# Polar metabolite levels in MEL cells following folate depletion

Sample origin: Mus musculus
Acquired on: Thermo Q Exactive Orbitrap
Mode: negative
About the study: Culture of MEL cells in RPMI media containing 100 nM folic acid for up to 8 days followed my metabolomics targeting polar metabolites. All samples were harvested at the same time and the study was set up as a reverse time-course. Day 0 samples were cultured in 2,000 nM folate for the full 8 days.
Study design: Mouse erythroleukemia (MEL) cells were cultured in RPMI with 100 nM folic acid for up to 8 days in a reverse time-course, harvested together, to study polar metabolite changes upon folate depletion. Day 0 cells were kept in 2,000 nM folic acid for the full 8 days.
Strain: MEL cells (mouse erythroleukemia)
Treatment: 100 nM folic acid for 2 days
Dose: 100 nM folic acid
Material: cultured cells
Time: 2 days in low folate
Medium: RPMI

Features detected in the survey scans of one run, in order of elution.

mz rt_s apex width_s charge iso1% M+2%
125.900 24 5.3e4 16 - - -
116.960 28 5.8e5 83 - - -
275.169 34 3.4e4 62 - - -
95.980 36 5.6e5 21 - - -
125.901 36 6.4e4 22 - - -
145.052 39 5.9e5 6 - - -
232.925 39 5.9e5 6 - - -
121.052 39 5.7e5 7 - - -
89.025 39 5.7e5 49 - - -
163.063 39 5.3e5 6 - - -
144.976 39 5.0e5 78 - - -
109.041 39 3.9e5 6 - - -
171.068 39 3.5e5 6 - - -
148.052 39 3.3e5 6 - - -
136.052 39 3.1e5 6 - - -
159.068 39 2.7e5 6 - - -
194.940 39 2.5e5 6 - - -
157.052 39 2.4e5 6 - - -
310.903 39 2.3e5 9 - - -
131.036 39 2.2e5 6 - - -
175.063 39 2.2e5 7 - - -
173.083 39 2.0e5 6 - - -
134.036 39 1.7e5 10 - - -
186.079 39 1.6e5 6 - - -
133.052 39 1.6e5 12 - - -
198.079 39 1.6e5 6 - - -
122.036 39 1.6e5 7 - - -
82.041 39 1.6e5 7 - - -
120.057 39 1.5e5 6 - - -
150.068 39 1.5e5 6 - - -
370.871 39 1.4e5 12 - - -
173.958 39 1.4e5 6 - - -
162.068 39 1.4e5 9 - - -
138.068 39 1.2e5 7 - - -
254.907 39 1.2e5 12 - - -
118.041 39 1.2e5 7 - - -
130.041 39 1.1e5 10 - - -
187.063 39 1.1e5 7 - - -
92.026 39 9.5e4 6 - - -
124.052 39 9.0e4 6 - - -
174.955 39 9.0e4 10 - - -
154.948 39 8.8e4 16 - - -
91.030 39 8.8e4 7 - - -
172.063 39 8.7e4 10 - - -
201.078 39 8.1e4 7 - - -
110.036 39 8.0e4 7 - - -
81.046 39 7.3e4 58 - - -
203.094 39 7.2e4 4 - - -
134.073 39 6.9e4 9 - - -
224.094 39 4.8e4 7 - - -
155.036 39 3.7e4 15 - - -
112.052 39 3.3e4 59 - - -
94.993 45 1.5e5 13 - - -
125.900 52 7.8e4 12 - - -
95.006 60 3.1e4 81 - - -
95.980 61 6.2e5 18 - - -
96.978 61 4.3e5 31 - - -
125.900 62 6.7e4 10 - - -
89.025 65 5.1e5 22 - - -
95.980 70 5.7e5 12 - - -
94.978 70 7.9e4 31 - - -
132.057 73 2.9e5 6 - - -
232.925 73 2.5e5 7 - - -
145.052 73 1.5e5 6 - - -
148.052 73 1.2e5 6 - - -
194.941 73 8.9e4 7 - - -
136.052 73 8.3e4 6 - - -
175.063 73 7.1e4 7 - - -
198.079 73 6.3e4 10 - - -
134.036 73 5.8e4 6 - - -
189.078 73 5.5e4 13 - - -
122.036 73 5.4e4 12 - - -
187.062 73 5.1e4 6 - - -
186.079 73 4.7e4 10 - - -
138.068 73 4.0e4 10 - - -
125.900 74 7.6e4 13 - - -
215.013 80 3.3e4 19 - - -
95.980 82 5.6e5 9 - - -
116.929 92 6.1e5 52 - - -
143.916 92 3.3e4 44 - - -
125.901 94 8.4e4 19 - - -
416.762 95 3.7e5 10 2 47 -
415.755 95 3.5e5 7 2 31 -
797.540 95 2.4e5 9 - - -
388.787 95 2.3e5 9 2 44 -
402.747 95 2.2e5 10 2 59 -
391.755 95 1.9e5 10 - - -
389.278 95 1.8e5 11 2 56 -
378.747 95 1.8e5 9 2 39 -
845.539 95 1.8e5 10 - - -
856.518 95 1.5e5 10 - - -
580.366 95 1.4e5 6 - - -
880.521 95 1.3e5 10 - - -
579.358 95 1.2e5 6 - - -
91.061 95 1.1e5 7 - - -
841.510 95 1.1e5 6 - - -
871.542 95 1.0e5 10 - - -
96.171 95 9.7e4 6 - - -
567.359 95 9.6e4 6 - - -
767.494 95 9.3e4 6 - - -
878.505 95 9.3e4 6 - - -
91.059 95 6.9e4 7 - - -
806.505 96 5.9e5 13 1 60 -
832.520 96 5.7e5 11 - - -
462.258 96 5.5e5 11 2 55 -
463.266 96 5.3e5 9 2 53 -
909.557 96 5.3e5 13 1 55 -
449.251 96 5.3e5 9 2 42 -
881.527 96 4.7e5 11 1 53 -
857.527 96 4.2e5 13 1 65 -
771.525 96 4.1e5 11 1 65 -
817.509 96 3.5e5 9 1 58 -
403.755 96 3.5e5 9 2 49 -
843.526 96 2.7e5 9 1 75 -
907.541 96 2.7e5 13 1 55 -
448.243 96 2.4e5 9 2 51 -
365.739 96 2.3e5 13 - - -
769.509 96 2.2e5 10 1 44 -
404.762 96 2.2e5 7 1 27 -
461.251 96 2.1e5 10 2 60 -
379.754 96 2.1e5 9 2 42 -
390.747 96 2.0e5 9 2 55 -
743.492 96 2.0e5 10 1 42 -
717.477 96 1.9e5 11 1 39 -
480.762 96 1.9e5 14 - - -
392.763 96 1.7e5 10 - - -
435.235 96 1.7e5 11 - - -
417.770 96 1.5e5 9 - - -
423.754 96 1.3e5 10 - - -
780.489 96 1.3e5 10 1 60 -
830.503 96 1.2e5 11 1 78 -
474.258 96 1.2e5 6 - - -
691.462 96 1.1e5 11 - - -
473.284 96 9.8e4 7 - - -
804.490 96 9.7e4 7 - - -
847.552 96 9.3e4 10 - - -
566.351 96 9.2e4 6 - - -
475.266 96 8.8e4 6 - - -
735.487 96 8.5e4 7 - - -
784.521 98 4.9e5 14 1 38 -
719.493 98 4.4e5 13 1 68 -
810.538 98 4.3e5 16 1 49 -
945.363 98 3.8e5 9 1 66 -
534.491 98 2.3e5 14 1 44 -
837.556 98 2.3e5 16 - - -
393.375 98 1.9e5 11 - - -
855.511 98 1.7e5 11 - - -
501.767 98 1.3e5 9 - - -
487.751 98 9.4e4 10 - - -
693.477 98 9.2e4 9 - - -
903.566 98 9.1e4 9 - - -
461.366 98 8.5e4 6 - - -
704.457 98 8.4e4 7 - - -
901.552 98 7.2e4 7 - - -
395.249 98 5.5e4 6 - - -
339.328 99 5.9e5 11 1 28 -
313.079 99 4.8e5 14 1 17 14
758.505 99 4.6e5 13 1 40 -
859.542 99 4.5e5 14 1 58 -
816.546 99 4.0e5 13 1 44 -
311.297 99 2.8e5 11 - - -
892.578 99 2.7e5 13 1 73 -
870.595 99 2.6e5 13 1 47 -
337.312 99 2.5e5 11 1 27 -
894.593 99 1.9e5 11 1 44 -
798.542 99 1.2e5 7 1 67 -
445.370 99 1.2e5 6 - - -
854.600 99 1.2e5 11 - - -
337.207 99 1.0e5 19 - - -
508.475 99 9.9e4 14 - - -
421.228 99 9.9e4 10 - - -
663.464 99 9.5e4 7 - - -
90.954 99 8.6e4 7 - - -
856.614 99 7.9e4 10 - - -
83.061 99 7.9e4 7 - - -
522.491 99 7.8e4 10 - - -
381.233 99 7.5e4 11 - - -
643.439 99 7.3e4 7 - - -
83.060 99 5.3e4 9 - - -
367.360 101 5.6e5 13 1 31 -
804.583 101 5.0e5 14 1 53 -
868.578 101 4.9e5 11 1 48 -
842.563 101 4.3e5 13 1 58 -
536.506 101 4.3e5 19 1 48 -
273.128 101 4.1e5 9 2 26 -
911.572 101 3.8e5 16 1 52 25
736.499 101 3.7e5 14 1 62 -
866.563 101 3.7e5 11 1 64 -
722.519 101 3.4e5 14 1 49 -
309.281 101 3.4e5 13 1 22 -
806.562 101 3.0e5 16 1 52 -
311.100 101 2.8e5 7 - - -
832.576 101 2.6e5 11 1 36 -
832.613 101 2.4e5 26 1 47 28
840.548 101 2.3e5 11 1 63 -
673.487 101 2.1e5 26 1 42 -
363.328 101 2.1e5 10 - - -
645.454 101 2.0e5 19 1 50 -
689.480 101 1.8e5 9 1 44 -
750.549 101 1.6e5 13 1 38 63
353.344 101 1.3e5 13 - - -
688.499 101 1.3e5 16 - - -
307.196 101 1.3e5 14 - - -
351.328 101 1.2e5 10 - - -
716.529 101 1.2e5 26 - - -
699.501 101 1.1e5 27 - - -
474.744 101 1.1e5 10 2 46 -
297.281 101 9.2e4 14 - - -
852.584 101 9.2e4 10 - - -
507.274 101 9.0e4 10 - - -
88.063 101 8.9e4 11 - - -
826.566 101 8.9e4 7 - - -
91.178 101 8.4e4 17 - - -
697.486 101 7.5e4 19 - - -
98.398 101 5.6e4 7 - - -
778.568 102 5.8e5 19 1 53 18
836.551 102 5.6e5 16 - - -
312.173 102 4.9e5 16 - - -
786.537 102 4.4e5 16 1 41 75
830.598 102 2.3e5 13 1 41 -
812.552 102 2.2e5 17 1 39 -
483.275 102 2.2e5 14 - - -
671.470 102 2.2e5 19 1 47 -
555.276 102 1.9e5 9 - - -
509.290 102 1.9e5 13 - - -
714.514 102 1.9e5 21 1 49 -
778.531 102 1.8e5 11 - - -
415.345 102 1.8e5 10 - - -
329.307 102 1.8e5 14 - - -
417.360 102 1.7e5 9 - - -
488.759 102 1.7e5 17 2 60 -
828.582 102 1.7e5 14 1 56 -
353.202 102 1.7e5 14 - - -
307.265 102 1.7e5 11 - - -
804.546 102 1.6e5 13 1 48 -
742.544 102 1.5e5 17 1 60 -
724.535 102 1.5e5 17 - - -
700.535 102 1.5e5 7 - - -
481.262 102 1.4e5 14 - - -
329.250 102 1.3e5 10 - - -
313.166 102 1.3e5 19 - - -
239.239 102 1.3e5 14 - - -
698.519 102 1.1e5 11 - - -
617.423 102 1.1e5 11 - - -
511.306 102 1.0e5 10 - - -
397.228 102 9.7e4 21 - - -
305.217 102 9.6e4 11 - - -
618.588 102 9.0e4 20 - - -
387.313 102 8.3e4 7 - - -
838.565 102 7.7e4 10 - - -
268.237 102 7.6e4 9 - - -
88.062 102 7.2e4 9 - - -
279.234 104 3.1e5 16 1 22 -
303.234 104 2.8e5 14 - - -
327.234 104 2.1e5 13 - - -
388.157 104 1.9e5 17 - - -
291.201 104 1.8e5 11 - - -
305.249 104 1.5e5 9 - - -
802.568 104 1.1e5 11 - - -
359.282 104 1.1e5 14 - - -
327.292 104 9.5e4 11 - - -
710.431 104 9.3e4 10 - - -
435.960 104 8.2e4 6 - - -
307.158 104 8.1e4 14 - - -
277.185 105 3.1e5 10 - - -
254.221 105 2.0e5 16 - - -
313.276 105 1.7e5 13 - - -
763.568 105 1.4e5 42 - - -
301.218 105 1.2e5 10 - - -
436.244 105 1.2e5 13 - - -
295.265 105 9.0e4 11 - - -
267.234 106 4.0e5 13 - - -
644.603 106 2.6e5 21 1 56 -
528.275 106 2.0e5 17 1 30 -
390.241 106 1.5e5 11 - - -
482.758 106 1.2e5 27 - - -
361.134 106 1.1e5 6 - - -
301.167 106 9.4e4 9 - - -
610.341 106 6.9e4 6 - - -
196.985 106 6.6e4 7 - - -
182.932 106 5.4e4 10 - - -
297.244 108 3.4e5 13 - - -
524.301 108 2.9e5 19 1 27 -
646.619 108 2.5e5 21 1 42 -
240.059 108 2.5e5 10 - - -
248.081 108 2.3e5 13 - - -
481.247 108 2.1e5 23 2 75 -
437.269 108 1.5e5 19 - - -
299.203 108 1.3e5 11 - - -
468.240 108 1.2e5 21 - - -
506.290 108 1.1e5 16 - - -
568.271 108 1.1e5 11 - - -
643.293 108 9.4e4 16 - - -
361.297 108 8.3e4 10 - - -
218.987 108 7.6e4 6 - - -
630.345 108 7.3e4 19 - - -
530.291 108 7.3e4 9 - - -
700.504 108 7.2e4 17 - - -
234.065 108 6.8e4 10 - - -
219.176 109 4.6e5 21 1 20 -
309.172 109 4.2e5 17 1 22 -
239.130 109 2.8e5 10 - - -
269.213 109 2.7e5 16 - - -
619.293 109 2.6e5 16 - - -
621.309 109 2.4e5 14 1 28 -
464.316 109 1.8e5 21 - - -
241.057 109 1.7e5 10 - - -
233.155 109 1.7e5 16 - - -
225.187 109 1.7e5 13 - - -
311.127 109 1.7e5 7 - - -
235.171 109 1.6e5 16 - - -
195.140 109 1.2e5 11 - - -
456.241 109 1.2e5 23 - - -
606.343 109 8.7e4 11 - - -
241.073 109 8.5e4 14 - - -
470.758 109 8.3e4 29 - - -
628.330 109 8.2e4 16 - - -
623.325 109 7.8e4 10 - - -
645.309 109 7.6e4 7 - - -
552.275 109 6.2e4 14 - - -
271.229 111 5.3e5 11 1 16 -
496.270 111 4.9e5 17 1 25 -
478.296 111 4.2e5 19 1 31 -
223.029 111 3.9e5 13 - - -
467.280 111 3.6e5 17 1 24 -
423.290 111 3.6e5 19 1 21 -
435.253 111 3.3e5 19 - - -
221.155 111 3.0e5 16 - - -
236.106 111 2.8e5 11 - - -
522.285 111 2.7e5 16 1 32 -
168.990 111 2.4e5 7 - - -
213.187 111 2.0e5 14 - - -
421.274 111 1.4e5 20 - - -
569.276 111 1.4e5 14 1 41 -
287.260 111 1.2e5 13 - - -
220.147 111 1.2e5 10 - - -
595.292 111 1.1e5 13 - - -
313.240 111 1.1e5 17 - - -
223.135 111 9.1e4 19 - - -
311.224 111 8.5e4 16 - - -
213.150 111 8.1e4 30 - - -
462.301 111 7.9e4 14 - - -
295.156 111 7.7e4 36 - - -
315.255 111 7.6e4 7 - - -
335.224 111 6.8e4 6 - - -
544.269 111 6.7e4 7 - - -
500.279 111 6.7e4 10 - - -
197.155 111 6.4e4 6 - - -
433.334 111 6.2e4 20 - - -
341.162 111 5.7e4 10 - - -
122.025 111 5.4e4 20 - - -
163.062 112 5.1e5 10 - - -
571.292 112 5.0e5 17 1 32 -
269.140 112 4.5e5 9 - - -
193.091 112 2.9e5 7 - - -
568.365 112 2.7e5 19 1 43 -
244.138 112 2.5e5 9 - - -
288.128 112 1.7e5 7 - - -
494.255 112 1.1e5 23 - - -
229.055 112 1.0e5 6 - - -
377.235 112 9.8e4 9 - - -
351.221 112 8.6e4 24 - - -
570.345 112 8.1e4 14 - - -
255.125 112 7.3e4 31 - - -
241.182 112 6.6e4 11 - - -
584.360 114 6.0e5 20 1 33 -
436.285 114 3.0e5 19 1 23 -
407.222 114 1.6e5 16 - - -
230.123 114 1.4e5 9 - - -
604.328 114 1.2e5 19 - - -
285.208 114 9.7e4 29 - - -
235.134 114 9.3e4 11 - - -
209.155 114 7.7e4 7 - - -
568.329 114 6.4e4 16 - - -
413.240 114 6.4e4 14 - - -
578.311 114 5.3e4 7 - - -
409.238 115 6.1e5 19 1 23 -
282.208 115 5.2e5 11 1 20 -
452.280 115 5.0e5 17 - - -
482.256 115 2.1e5 29 - - -
329.235 115 1.9e5 14 - - -
211.135 115 1.7e5 11 - - -
580.329 115 1.3e5 20 - - -
469.296 115 1.1e5 17 - - -
353.235 115 1.1e5 13 - - -
540.332 115 1.1e5 17 - - -
287.224 115 8.1e4 11 - - -
431.220 115 7.5e4 11 - - -
292.193 115 5.6e4 91 - - -
253.145 116 3.3e5 11 - - -
216.107 116 1.8e5 9 - - -
570.381 116 1.3e5 21 - - -
438.301 116 1.2e5 19 - - -
171.131 116 1.2e5 6 - - -
329.192 116 1.2e5 9 - - -
243.197 116 8.6e4 9 - - -
457.249 116 7.6e4 30 - - -
260.133 116 7.2e4 6 - - -
229.145 116 7.1e4 7 - - -
85.005 116 7.0e4 27 - - -
